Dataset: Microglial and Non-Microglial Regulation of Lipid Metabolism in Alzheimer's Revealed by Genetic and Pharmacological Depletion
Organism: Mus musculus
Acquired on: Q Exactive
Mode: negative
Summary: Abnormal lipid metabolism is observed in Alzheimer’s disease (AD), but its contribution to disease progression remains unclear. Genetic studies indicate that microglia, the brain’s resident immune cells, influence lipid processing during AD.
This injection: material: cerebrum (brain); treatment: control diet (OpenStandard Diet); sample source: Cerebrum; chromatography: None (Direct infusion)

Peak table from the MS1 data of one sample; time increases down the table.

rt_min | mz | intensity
1.44 | 834.560 | 3.8e4
1.44 | 625.446 | 3.7e4
1.44 | 573.274 | 3.5e4
1.44 | 611.907 | 3.4e4
1.44 | 600.511 | 3.4e4
1.44 | 568.537 | 3.3e4
1.44 | 785.701 | 3.3e4
1.44 | 646.952 | 3.2e4
1.44 | 695.462 | 3.0e4
1.44 | 614.463 | 3.0e4
1.44 | 938.932 | 2.6e4
1.45 | 592.451 | 6.9e4
1.45 | 568.450 | 5.1e4
1.45 | 701.439 | 4.0e4
1.46 | 595.914 | 7.9e4
1.46 | 777.440 | 3.8e4
1.46 | 651.947 | 3.7e4
1.46 | 644.913 | 3.3e4
1.46 | 627.911 | 2.8e4
1.46 | 604.324 | 2.7e4
1.46 | 796.938 | 2.6e4
1.46 | 993.925 | 6.2e4
1.46 | 613.952 | 6.2e4
1.46 | 827.899 | 5.1e4
1.46 | 688.947 | 5.0e4
1.46 | 888.934 | 4.7e4
1.46 | 659.548 | 4.6e4
1.46 | 770.951 | 4.3e4
1.46 | 760.901 | 4.2e4
1.46 | 568.438 | 3.9e4
1.46 | 751.436 | 3.8e4
1.46 | 635.448 | 3.8e4
1.46 | 763.000 | 3.8e4
1.46 | 585.487 | 3.6e4
1.46 | 821.854 | 3.6e4
1.46 | 675.444 | 3.6e4
1.46 | 713.994 | 3.5e4
1.46 | 557.455 | 3.3e4
1.46 | 975.779 | 3.0e4
1.46 | 572.430 | 3.0e4
1.46 | 677.908 | 2.8e4
1.46 | 853.946 | 2.4e4
1.47 | 728.009 | 6.6e4
1.47 | 863.608 | 5.5e4
1.47 | 661.905 | 5.2e4
1.47 | 841.499 | 4.2e4
1.47 | 794.894 | 3.8e4
1.47 | 706.937 | 2.5e4
1.48 | 679.407 | 3.3e4
1.52 | 730.950 | 2.3e4
1.53 | 748.483 | 7.9e4
1.53 | 894.888 | 7.7e4
1.53 | 783.930 | 7.7e4
1.53 | 772.986 | 7.4e4
1.53 | 732.480 | 7.4e4
1.53 | 772.527 | 6.5e4
1.53 | 850.548 | 6.4e4
1.53 | 760.484 | 6.3e4
1.53 | 968.942 | 6.2e4
1.53 | 775.437 | 6.2e4
1.53 | 723.978 | 6.0e4
1.53 | 919.836 | 5.7e4
1.53 | 892.616 | 5.6e4
1.53 | 703.403 | 5.3e4
1.53 | 683.500 | 5.3e4
1.53 | 870.944 | 5.3e4
1.53 | 764.522 | 5.0e4
1.53 | 724.499 | 4.5e4
1.53 | 893.931 | 4.5e4
1.53 | 784.986 | 4.3e4
1.53 | 695.462 | 4.2e4
1.53 | 710.944 | 4.1e4
1.53 | 701.943 | 4.0e4
1.53 | 782.495 | 3.9e4
1.53 | 876.585 | 3.6e4
1.53 | 868.430 | 3.6e4
1.53 | 906.925 | 3.6e4
1.53 | 803.562 | 3.5e4
1.53 | 938.831 | 3.3e4
1.53 | 711.476 | 3.3e4
1.53 | 660.386 | 3.0e4
1.54 | 810.940 | 1.9e4
1.54 | 700.498 | 1.8e4
1.58 | 678.906 | 7.5e4
1.58 | 699.495 | 6.2e4
1.58 | 751.504 | 5.8e4
1.58 | 759.977 | 4.5e4
1.58 | 787.566 | 4.5e4
1.58 | 774.497 | 4.4e4
1.58 | 678.402 | 4.2e4
1.58 | 719.467 | 3.5e4
1.58 | 792.543 | 3.4e4
1.58 | 768.955 | 2.9e4
1.58 | 795.515 | 2.8e4
1.58 | 704.303 | 2.6e4
1.58 | 807.534 | 2.6e4
1.59 | 553.279 | 3.4e4
1.59 | 777.440 | 2.8e4
1.59 | 862.556 | 2.7e4
1.60 | 818.532 | 3.0e4
1.62 | 663.422 | 7.1e4
1.62 | 974.785 | 6.7e4
1.62 | 604.313 | 6.3e4
1.62 | 861.546 | 5.1e4
1.62 | 834.564 | 4.8e4
1.62 | 585.487 | 4.2e4
1.62 | 855.499 | 3.6e4
1.62 | 876.621 | 3.6e4
1.62 | 618.329 | 3.3e4
1.62 | 568.537 | 3.2e4
1.62 | 678.463 | 3.0e4
1.62 | 578.273 | 3.0e4
1.62 | 712.483 | 2.9e4
1.62 | 775.530 | 2.8e4
1.62 | 758.495 | 2.7e4
1.62 | 834.567 | 2.7e4
1.62 | 759.535 | 2.6e4
1.62 | 880.509 | 2.3e4
1.62 | 646.360 | 2.2e4
1.62 | 902.637 | 2.2e4
1.62 | 918.489 | 2.0e4
1.62 | 715.001 | 1.8e4
1.62 | 729.542 | 1.7e4
1.63 | 821.514 | 6.9e4
1.63 | 864.567 | 5.9e4
1.63 | 863.608 | 5.2e4
1.63 | 728.009 | 4.7e4
1.63 | 819.516 | 2.8e4
1.63 | 934.940 | 2.2e4
1.63 | 809.612 | 2.2e4
1.63 | 799.539 | 1.8e4
1.64 | 913.578 | 2.6e4
1.64 | 733.414 | 2.4e4
1.64 | 870.619 | 2.3e4
1.64 | 771.978 | 2.0e4
1.64 | 700.498 | 1.9e4
1.66 | 765.524 | 1.7e4
1.66 | 746.468 | 1.7e4
1.66 | 726.499 | 6.9e4
1.66 | 721.335 | 3.9e4
1.66 | 620.919 | 3.6e4
1.66 | 722.970 | 2.9e4
1.66 | 712.986 | 2.8e4
1.66 | 954.840 | 2.8e4
1.66 | 663.949 | 1.8e4
1.66 | 793.937 | 1.5e4
1.67 | 747.978 | 7.7e4
1.67 | 760.986 | 7.7e4
1.67 | 739.505 | 5.2e4
1.67 | 796.510 | 3.3e4
1.67 | 734.970 | 3.3e4
1.67 | 925.427 | 3.1e4
1.67 | 596.470 | 3.1e4
1.67 | 840.932 | 3.0e4
1.67 | 828.896 | 3.0e4
1.67 | 728.511 | 3.0e4
1.67 | 625.953 | 2.9e4
1.67 | 859.471 | 2.8e4
1.67 | 785.489 | 2.8e4
1.67 | 647.463 | 2.1e4
1.67 | 759.477 | 2.0e4
1.67 | 837.581 | 2.0e4
1.67 | 910.429 | 1.7e4
1.67 | 796.986 | 1.7e4
1.68 | 672.879 | 2.3e4
1.71 | 563.955 | 1.6e4
1.73 | 875.429 | 1.9e4
1.74 | 591.476 | 3.1e4
1.74 | 714.497 | 3.0e4
1.74 | 685.515 | 2.7e4
1.74 | 900.924 | 2.7e4
1.74 | 593.407 | 2.7e4
1.74 | 700.525 | 2.6e4
1.74 | 780.948 | 2.5e4
1.74 | 825.434 | 2.2e4
1.74 | 830.589 | 1.9e4
1.75 | 807.548 | 3.9e4
1.75 | 917.486 | 3.7e4
1.75 | 880.608 | 2.5e4
1.75 | 700.536 | 2.3e4
1.75 | 733.413 | 2.0e4
1.75 | 722.468 | 1.8e4
1.76 | 860.590 | 6.4e4
1.76 | 763.508 | 5.1e4
1.76 | 821.543 | 4.6e4
1.76 | 812.578 | 4.4e4
1.76 | 834.561 | 3.8e4
1.76 | 784.484 | 3.7e4
1.76 | 826.548 | 3.2e4
1.76 | 993.423 | 2.9e4
1.76 | 843.592 | 2.6e4
1.76 | 704.404 | 2.5e4
1.76 | 819.516 | 2.5e4
1.76 | 902.637 | 2.4e4
1.76 | 795.514 | 2.4e4
1.76 | 722.339 | 2.3e4
1.76 | 733.483 | 2.2e4
1.76 | 744.552 | 1.9e4
1.76 | 850.569 | 1.9e4
1.77 | 905.619 | 7.7e4
1.77 | 910.550 | 7.4e4
1.77 | 567.534 | 7.1e4
1.77 | 886.604 | 7.1e4
1.77 | 786.563 | 6.9e4
1.77 | 758.531 | 6.6e4
1.77 | 802.558 | 6.5e4
1.77 | 565.518 | 5.9e4
1.77 | 630.376 | 5.5e4
1.77 | 844.605 | 4.9e4
1.77 | 718.464 | 4.9e4
1.77 | 892.615 | 4.8e4
1.77 | 852.573 | 4.4e4
1.77 | 559.471 | 4.4e4
1.77 | 774.526 | 4.3e4
1.77 | 836.576 | 4.1e4
1.77 | 742.385 | 3.9e4
1.77 | 770.504 | 3.8e4
1.77 | 973.548 | 3.8e4
1.77 | 846.525 | 3.8e4
1.77 | 658.937 | 3.6e4
1.77 | 600.511 | 3.4e4
1.77 | 834.485 | 3.4e4
1.77 | 874.605 | 3.4e4
1.77 | 913.528 | 3.3e4
1.77 | 710.431 | 3.2e4
1.77 | 575.466 | 3.2e4
1.77 | 678.402 | 3.0e4
1.77 | 782.495 | 2.9e4
1.77 | 776.556 | 2.8e4
1.77 | 781.531 | 2.8e4
1.77 | 618.329 | 2.7e4
1.77 | 572.430 | 2.4e4
1.77 | 880.508 | 2.3e4
1.77 | 623.526 | 2.2e4
1.77 | 785.700 | 2.2e4
1.77 | 877.625 | 2.2e4
1.77 | 787.394 | 2.1e4
1.77 | 722.509 | 2.1e4
1.77 | 587.319 | 2.0e4
1.77 | 758.386 | 2.0e4
1.77 | 703.516 | 1.9e4
1.77 | 700.498 | 1.8e4
1.77 | 557.309 | 1.7e4
1.77 | 861.231 | 1.7e4
1.77 | 889.482 | 1.6e4
1.78 | 943.538 | 5.5e4
1.78 | 942.806 | 3.8e4
1.78 | 975.781 | 3.6e4
1.78 | 710.468 | 3.4e4
1.78 | 660.387 | 3.4e4
1.78 | 734.469 | 3.0e4
1.78 | 607.471 | 2.7e4
1.78 | 778.573 | 2.5e4
1.78 | 742.537 | 2.3e4
1.78 | 870.620 | 1.9e4
1.78 | 716.521 | 1.9e4
1.78 | 719.398 | 1.7e4
1.78 | 718.401 | 1.6e4
1.79 | 822.524 | 3.5e4
1.79 | 730.545 | 2.7e4
1.79 | 807.533 | 2.4e4
1.79 | 683.499 | 1.6e4
1.80 | 722.970 | 2.2e4
1.80 | 747.494 | 1.7e4
1.80 | 818.840 | 1.5e4
1.81 | 675.485 | 1.9e4
1.82 | 917.926 | 2.2e4
1.83 | 950.921 | 1.7e4
1.83 | 661.905 | 1.3e4
1.83 | 966.916 | 1.3e4
1.88 | 623.466 | 2.3e4
1.88 | 874.606 | 1.8e4
1.90 | 748.477 | 7.7e4
1.90 | 881.516 | 7.6e4
1.90 | 812.542 | 7.3e4
1.90 | 863.563 | 7.2e4
1.90 | 762.506 | 7.0e4
1.90 | 888.556 | 6.9e4
1.90 | 862.606 | 6.8e4
1.90 | 750.542 | 6.6e4
1.90 | 859.521 | 6.0e4
1.90 | 797.531 | 5.4e4
1.90 | 806.544 | 4.9e4
1.90 | 747.979 | 4.9e4
1.90 | 974.786 | 4.9e4
1.90 | 886.604 | 4.7e4
1.90 | 830.534 | 4.6e4
1.90 | 817.577 | 4.5e4
1.90 | 773.531 | 4.5e4
1.90 | 769.500 | 4.4e4
1.90 | 850.550 | 4.0e4
1.90 | 834.564 | 3.9e4
1.90 | 723.979 | 3.1e4
1.90 | 604.325 | 3.0e4
1.90 | 821.544 | 2.9e4
1.90 | 583.471 | 2.8e4
1.90 | 807.499 | 2.7e4
1.90 | 876.621 | 2.7e4
1.90 | 948.839 | 2.5e4
1.90 | 826.549 | 2.4e4
1.90 | 776.557 | 2.4e4
1.90 | 722.512 | 2.3e4
1.90 | 742.537 | 2.3e4
1.90 | 942.806 | 2.2e4
1.90 | 759.536 | 2.1e4
1.90 | 710.467 | 2.1e4
1.90 | 818.532 | 2.0e4
1.90 | 703.194 | 1.9e4
1.90 | 940.923 | 1.8e4
1.90 | 744.553 | 1.8e4
1.90 | 974.553 | 1.7e4
1.90 | 794.568 | 1.6e4
1.90 | 862.557 | 1.5e4
1.90 | 853.577 | 1.5e4
1.91 | 725.440 | 1.8e4
1.92 | 734.970 | 2.0e4
1.92 | 647.464 | 1.6e4
1.94 | 735.477 | 6.3e4
1.94 | 604.313 | 4.9e4
1.94 | 815.562 | 3.2e4
1.94 | 834.581 | 3.1e4
1.94 | 733.484 | 2.7e4
1.94 | 683.499 | 2.2e4
1.94 | 618.329 | 2.0e4
1.94 | 793.936 | 1.8e4
1.94 | 784.485 | 1.9e4
1.96 | 713.993 | 2.9e4
1.96 | 643.947 | 2.7e4
1.96 | 844.891 | 2.5e4
1.96 | 788.941 | 2.3e4
1.96 | 675.443 | 2.1e4
1.96 | 722.339 | 2.1e4
1.96 | 927.935 | 2.1e4
1.96 | 834.567 | 1.6e4
1.97 | 683.937 | 2.1e4
1.98 | 688.481 | 3.4e4
1.98 | 607.471 | 2.8e4
1.98 | 940.922 | 2.5e4
1.98 | 803.561 | 2.5e4
1.98 | 768.955 | 2.4e4
1.98 | 785.490 | 2.2e4
1.98 | 684.539 | 1.9e4
1.98 | 639.461 | 1.8e4
1.99 | 658.937 | 7.1e4
1.99 | 727.507 | 7.1e4
1.99 | 736.986 | 6.7e4
1.99 | 567.434 | 6.6e4
1.99 | 737.994 | 6.5e4
1.99 | 811.896 | 6.4e4
1.99 | 747.477 | 6.3e4
1.99 | 630.376 | 6.3e4
1.99 | 700.938 | 6.2e4
1.99 | 567.534 | 5.5e4
1.99 | 725.490 | 5.5e4
1.99 | 739.506 | 5.4e4
1.99 | 911.889 | 5.2e4
1.99 | 857.929 | 5.2e4
1.99 | 810.437 | 5.1e4
1.99 | 721.336 | 4.8e4
1.99 | 773.491 | 4.7e4
1.99 | 575.466 | 4.2e4
1.99 | 792.439 | 4.1e4
1.99 | 733.934 | 3.8e4
1.99 | 598.359 | 3.8e4
1.99 | 961.885 | 3.4e4
1.99 | 893.932 | 3.3e4
1.99 | 576.457 | 3.3e4
1.99 | 593.951 | 3.2e4
1.99 | 557.309 | 3.1e4
1.99 | 812.442 | 2.7e4
1.99 | 551.954 | 2.5e4
1.99 | 714.497 | 2.4e4
1.99 | 776.558 | 2.4e4
1.99 | 610.951 | 2.4e4
1.99 | 806.931 | 2.4e4
1.99 | 677.908 | 2.4e4
1.99 | 618.447 | 2.3e4
1.99 | 861.232 | 2.2e4
1.99 | 593.408 | 2.1e4
1.99 | 789.475 | 2.1e4
1.99 | 906.925 | 2.1e4
1.99 | 827.941 | 1.9e4
1.99 | 744.552 | 1.8e4
2.00 | 892.643 | 1.6e4
2.01 | 565.518 | 6.1e4
2.01 | 941.802 | 3.7e4
2.01 | 841.500 | 2.9e4
2.01 | 728.557 | 1.9e4
2.01 | 814.735 | 1.9e4
2.03 | 578.913 | 3.2e4
2.04 | 724.986 | 5.3e4
2.04 | 857.928 | 5.3e4
2.04 | 576.446 | 5.1e4
2.04 | 800.931 | 4.9e4
2.04 | 907.925 | 4.9e4
2.04 | 728.903 | 4.7e4
2.04 | 627.450 | 4.4e4
2.04 | 817.933 | 4.2e4
2.04 | 850.927 | 4.0e4
2.04 | 759.434 | 3.9e4
